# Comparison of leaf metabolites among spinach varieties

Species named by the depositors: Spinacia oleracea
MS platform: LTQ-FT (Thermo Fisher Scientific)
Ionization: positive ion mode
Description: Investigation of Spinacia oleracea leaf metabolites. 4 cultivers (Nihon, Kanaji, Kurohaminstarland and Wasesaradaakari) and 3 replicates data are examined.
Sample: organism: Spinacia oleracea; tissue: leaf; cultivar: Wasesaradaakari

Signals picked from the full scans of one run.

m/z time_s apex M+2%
541.614 2347 8.6e3 -
188.019 2347 8.4e3 -
810.449 2347 4.9e3 -
622.273 2349 3.1e4 -
253.086 2349 2.4e4 -
378.031 2349 2.1e4 -
726.359 2349 1.1e4 -
621.284 2349 5.7e3 -
1125.683 2349 5.6e3 -
540.957 2349 3.9e3 -
592.500 2351 7.1e3 -
553.260 2353 1.0e4 -
236.184 2355 3.1e4 -
469.360 2355 7.0e3 -
755.540 2357 6.2e3 -
378.269 2357 5.0e3 -
609.264 2359 1.2e4 -
378.284 2359 2.9e3 -
338.341 2360 1.5e4 -
224.185 2360 7.7e3 -
782.537 2360 5.3e3 -
610.210 2362 8.2e3 -
266.233 2364 2.7e4 -
540.934 2364 5.7e3 -
1102.568 2366 5.2e4 -
1470.086 2366 2.8e4 -
1469.753 2366 2.4e4 -
1102.316 2366 2.0e4 -
1470.420 2366 2.0e4 -
142.097 2366 1.7e4 -
916.608 2366 7.7e3 -
1103.319 2369 4.7e4 -
1495.687 2369 1.2e4 -
622.238 2369 6.1e3 -
810.901 2371 1.6e4 -
249.206 2371 1.5e4 -
843.454 2371 1.1e4 -
856.504 2371 1.1e4 -
756.522 2373 3.2e4 -
759.563 2373 1.5e4 -
780.520 2373 5.5e3 -
638.438 2375 1.4e4 -
253.086 2377 2.2e4 -
736.506 2377 8.8e3 -
266.232 2379 2.9e4 -
378.278 2379 1.2e4 -
1103.700 2379 9.1e3 -
766.538 2379 7.6e3 -
189.018 2379 7.3e3 -
380.023 2379 6.4e3 -
655.389 2381 2.0e4 -
758.529 2381 6.4e3 -
672.416 2383 2.3e4 -
253.086 2383 2.1e4 -
783.572 2383 1.9e4 -
1112.593 2383 6.8e3 -
782.554 2383 6.1e3 -
266.232 2385 2.9e4 -
623.277 2385 4.2e3 -
810.932 2386 9.7e3 -
478.286 2386 6.7e3 -
347.076 2390 1.1e4 -
338.341 2391 3.0e4 -
793.400 2391 1.9e4 -
439.357 2391 1.5e4 -
188.019 2391 8.6e3 -
104.162 2391 8.2e3 -
391.284 2393 8.8e3 -
477.278 2393 6.3e3 -
284.331 2395 2.3e4 -
757.587 2395 3.4e3 -
757.526 2396 1.7e4 -
540.934 2396 4.9e3 -
236.184 2398 3.1e4 -
592.501 2398 4.8e3 -
916.607 2400 6.9e3 -
856.505 2400 5.4e3 -
249.206 2402 1.3e4 -
266.232 2404 2.9e4 -
378.031 2404 1.9e4 -
394.331 2404 9.6e3 -
1073.588 2404 7.5e3 -
343.266 2404 6.6e3 -
378.780 2404 6.3e3 -
1118.657 2404 3.6e3 -
397.754 2406 1.1e4 -
747.516 2408 1.1e4 -
1074.340 2408 7.4e3 -
784.586 2408 6.2e3 -
1074.088 2410 1.2e4 -
446.253 2413 5.1e4 -
649.384 2413 4.1e4 -
338.341 2413 3.8e4 -
142.097 2413 1.9e4 -
934.544 2415 2.5e4 -
1170.756 2415 2.5e4 -
867.372 2415 2.1e4 -
502.279 2415 1.9e4 -
794.235 2415 1.6e4 -
460.269 2415 9.4e3 -
